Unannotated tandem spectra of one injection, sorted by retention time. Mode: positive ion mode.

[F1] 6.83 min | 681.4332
strong (>30%): 681.435
medium (5-30%): 679.479
weak (<5%): 679.418 678.478 493.330 227.128 184.074 177.129 359.314 663.432 211.104 191.111 677.475 678.387 495.312 625.433 229.156 87.042 351.249 509.292 182.097 185.077 195.099 494.340 661.418 483.332 244.183 362.246 208.125 226.145 355.287 277.221 325.185 279.193 264.231 369.239

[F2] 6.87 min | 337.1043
strong (>30%): 337.101
medium (5-30%): 313.136
weak (<5%): 111.118 167.109 213.097 231.147 235.205 189.128 335.249 95.086 125.092 283.142 268.275 320.291 296.189 293.210

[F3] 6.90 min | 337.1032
strong (>30%): 337.103
medium (5-30%): 335.248 313.140 295.223 138.988
weak (<5%): 217.038 203.147 164.107 335.221 315.156 335.080 262.256 152.097 217.195 175.145 291.192 314.148 320.265 277.180 207.077 319.258 135.081 187.105

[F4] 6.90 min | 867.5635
strong (>30%): 867.568
medium (5-30%): 515.260 133.084
weak (<5%): 305.259 516.261 851.542 413.322 779.497 865.513 326.280 493.274 749.430 395.208 256.239 414.321 421.141 370.308 249.154 299.158 193.130 125.092 361.314 863.608 423.258 201.134 619.403 865.434 184.071 457.358 538.301 408.366 599.409 276.246 351.251 435.326 314.185

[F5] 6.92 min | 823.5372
strong (>30%): 823.541
medium (5-30%): 515.268 821.520 467.318 184.071 820.531 479.330 177.109 665.397 227.180 149.083 469.383 551.328 257.206 278.181 805.543 205.132 516.288 347.224 251.128 374.199 405.229 597.311 207.108 417.239 238.142 413.251 176.149 229.197 289.187 476.305 466.970 778.469 238.118 347.281 353.133

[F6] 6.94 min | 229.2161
strong (>30%): 229.218
medium (5-30%): 129.994 117.091 103.071 191.177 189.126 99.081 211.137 115.074 183.119 210.158

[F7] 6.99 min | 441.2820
strong (>30%): 441.281
weak (<5%): 439.316 95.081 281.246 151.097 179.189 97.110 263.240 423.321 253.219 281.157 403.336 121.068 308.266 262.182 299.268 215.176 217.141 243.212 383.300 97.068 127.113 301.265 169.124 213.159 381.304 208.140 241.190 175.073 240.184 145.093 169.155 387.390 382.304 400.344 209.118

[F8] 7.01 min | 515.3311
strong (>30%): 435.368
medium (5-30%): 436.371 513.356 239.151 437.373 133.086 89.059 513.255
weak (<5%): 512.327 197.236 495.372 397.271 455.303 343.260 193.117 110.107 457.333 319.185 281.256 436.421 111.112 203.186 321.176 227.126 177.114 286.284 167.108 494.369 105.068 109.105 497.387 319.220 355.285 201.161 209.158 113.129

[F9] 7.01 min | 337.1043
strong (>30%): 337.106
medium (5-30%): 291.194 335.251
weak (<5%): 292.199 217.146 110.104 107.089 169.158 165.056 335.174 137.097 281.231 159.080 172.138 245.192 218.146 154.097 301.206 313.134 213.106 153.097 161.128 194.122 255.171 335.297 180.066 140.148 147.119 321.279 335.143 193.159 290.007 248.162 279.216

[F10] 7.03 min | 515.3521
strong (>30%): 515.352
medium (5-30%): 435.369 513.353 436.376
weak (<5%): 239.148 133.085 397.271 285.281 95.049 233.153 457.337 221.112 99.122 427.240 512.330 195.148 313.266 267.151 413.267 499.389 497.405 219.214 271.105 437.370 329.201 206.169 146.102 402.251 251.130 202.120 157.084 177.110 187.149 315.221 429.332 107.072

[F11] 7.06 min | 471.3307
strong (>30%): 471.329
medium (5-30%): 191.178 469.315 174.104 203.180 137.132 324.247 181.090 233.164 191.108 222.093 453.355 127.114 161.134 281.251 251.968 455.356 435.280 239.203 233.115 409.338 160.117 209.154 243.159 311.236 151.069 331.182 251.228 313.280 190.125 468.341 177.167 317.254 468.299 185.128 275.232

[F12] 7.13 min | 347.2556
strong (>30%): 347.251
medium (5-30%): 289.253 202.111 152.118 305.240 179.140 227.213 345.225 185.127 260.171 261.221 302.021
weak (<5%): 345.196 345.690

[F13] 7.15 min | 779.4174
strong (>30%): 779.418
medium (5-30%): 659.472 777.508
weak (<5%): 678.490 660.483 699.543 700.522 693.996 680.499 441.220 195.136 465.273 694.994 758.505 133.084 165.087 201.127 403.286 121.065 692.482 255.124 776.853 175.073 389.077 295.132 310.196 215.104 315.944 652.357 111.076 679.484 131.089 163.152 185.080 277.176 297.166

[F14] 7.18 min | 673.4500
strong (>30%): 673.449
medium (5-30%): 671.441
weak (<5%): 347.253 163.109 656.507 349.269 653.428 197.140 176.142 655.451 590.455 631.331 191.074 562.343 632.401 670.450 360.257 249.164 339.293 403.328 240.151 466.333 124.072 171.135 343.222 344.233 159.111 296.195 449.280 233.143 279.165 363.199 483.341 87.042 400.255 293.210

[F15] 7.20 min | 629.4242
strong (>30%): 629.419
medium (5-30%): 627.431 627.401 626.441 438.355 177.101 333.175
weak (<5%): 420.333 317.179 394.323 175.146 283.262 315.156 471.362 178.119 627.335 437.339 423.334 279.214 440.316 255.216 373.195 309.169 613.425 231.179 375.190 608.451 469.326 263.165 164.157 361.234 550.424 301.180 571.427 591.443 335.245

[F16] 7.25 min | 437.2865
strong (>30%): 153.047 419.290 435.298 97.103 150.135 199.132 189.162 221.119 394.319 221.154 418.260 435.326 231.171 161.067 214.028 299.261 301.271 125.096 356.255 265.137 97.064 163.065 307.264 164.160 223.137 281.218 418.292 213.149 269.205 337.103 183.111 331.157 419.100 161.095 195.114
medium (5-30%): 187.090

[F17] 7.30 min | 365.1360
strong (>30%): 365.136
medium (5-30%): 363.164 165.125 135.091 151.115 299.193 208.177 349.270 199.124 363.213 363.298
weak (<5%): 305.251 250.168 329.228 313.252 233.004 291.266 349.309 164.072 363.250 274.185 193.042 289.286 183.102 323.252 267.158

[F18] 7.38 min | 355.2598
strong (>30%): 355.258 265.253
medium (5-30%): 339.293 118.087 121.101 247.242 283.255 184.159 337.308 165.167 128.106 107.090 336.326 353.191 353.162 193.121 95.083 101.043 122.106 230.144 135.120 131.093 331.322 105.066 163.075 89.040 165.062 163.159 339.221 342.286 237.263 338.272 127.079 168.052 331.294
weak (<5%): 336.369

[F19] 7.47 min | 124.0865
strong (>30%): 124.087
medium (5-30%): 124.116

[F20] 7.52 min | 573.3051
strong (>30%): 573.306
medium (5-30%): 493.412 571.399
weak (<5%): 453.358 494.408 223.142 133.091 283.164 259.182 372.227 570.477 233.140 221.137 511.426 129.093 227.176 242.146 285.184 553.389 313.269 123.088 199.132 289.092 454.378 486.242 495.383 191.182 245.137 469.355 215.108 231.153 494.358 139.082 263.236 295.223 490.457

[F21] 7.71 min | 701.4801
strong (>30%): 701.480
medium (5-30%): 699.481 699.453
weak (<5%): 698.463 419.228 143.113 171.110 318.221 228.097 243.117 292.233 335.220 232.117 348.191 226.035 431.092 125.094 259.127 533.289 203.185 299.257 331.175 121.065 341.295 265.143 389.234 531.395 163.144 337.277 437.349 157.101 193.112 381.265 160.130 219.178 351.205

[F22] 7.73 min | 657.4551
strong (>30%): 657.457
medium (5-30%): 655.453 655.417
weak (<5%): 394.247 258.159 308.199 377.250 232.156 159.117 268.159 217.103 654.447 239.121 165.124 157.105 203.100 588.416 253.101 179.100 393.316 126.064 607.455 195.141 418.273 461.324 555.355 191.090 304.257 87.041 385.253 516.361 292.163 403.044 259.139 187.146 411.243

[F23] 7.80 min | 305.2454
strong (>30%): 305.244
medium (5-30%): 215.144 110.103 189.165 303.140 262.148 145.082 257.249 165.022

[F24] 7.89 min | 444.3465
strong (>30%): 444.351 117.091 175.134
medium (5-30%): 115.107 173.154 425.378 268.182 442.358 123.113 95.049 215.191 291.216 427.392 428.346 109.104 111.114 191.106 407.368 177.165 227.184 426.379 115.073 189.162 161.097 282.165 204.183 424.371 95.084 397.371 251.197 229.160 283.241 93.072 107.081 219.202 396.328

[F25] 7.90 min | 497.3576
strong (>30%): 381.269 495.356 495.383 439.316 356.281 382.286 117.072 423.282 441.352 85.061
medium (5-30%): 97.100 109.063 181.119 424.290 258.194 109.097 189.107 278.226 339.302 372.261 395.287 253.105 268.266 360.929 195.116 323.270 421.374 494.564 255.118 425.305 203.101 280.271 295.190 155.103 232.177 176.151

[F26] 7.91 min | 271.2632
strong (>30%): 271.259
medium (5-30%): 125.099 230.143 219.217 225.214 117.091 235.244 113.135 99.083 178.164 180.110
weak (<5%): 251.249

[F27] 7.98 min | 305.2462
strong (>30%): 96.089 178.099 269.225 260.239 185.124 121.097 249.176 163.147 241.202 83.046 287.244 209.155 287.160 91.055 107.084 235.168 133.108 123.085 177.160 172.120 221.149 171.114 147.118 227.860

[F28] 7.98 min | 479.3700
strong (>30%): 479.366 223.131
medium (5-30%): 224.134 241.109 169.051 229.115 311.265 284.172 441.378 127.069 237.107 265.256 276.194 189.090 477.342 207.124 199.097 477.285
weak (<5%): 165.047 262.115 464.391 463.397 171.081 277.163 423.340 288.264 477.390 189.111 227.122 281.166 442.370 239.148 225.147 235.129 381.131 461.326

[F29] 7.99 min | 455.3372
strong (>30%): 453.329 95.049 91.055 127.078 435.361
medium (5-30%): 452.373 168.076 149.061 179.105 349.195 231.195 313.268 254.158 401.221 453.154 357.231 361.135 165.125 201.143 225.107 359.308 345.240 421.356 183.137 413.266 227.076 439.425 328.856

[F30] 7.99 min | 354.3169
strong (>30%): 331.301 354.318 332.303 99.065
medium (5-30%): 242.144 149.135 177.170 311.325 333.304 230.142 266.253 335.315 336.301 173.138 297.258 120.054 139.145 180.084 171.137 307.261 352.766

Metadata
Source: Homo sapiens
Mass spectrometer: maXis
Preparation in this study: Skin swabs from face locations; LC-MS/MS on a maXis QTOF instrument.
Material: facial skin swab
Time: day 1, 8 hours after first use
Treatment: Colgate facial cleanser
Dataset: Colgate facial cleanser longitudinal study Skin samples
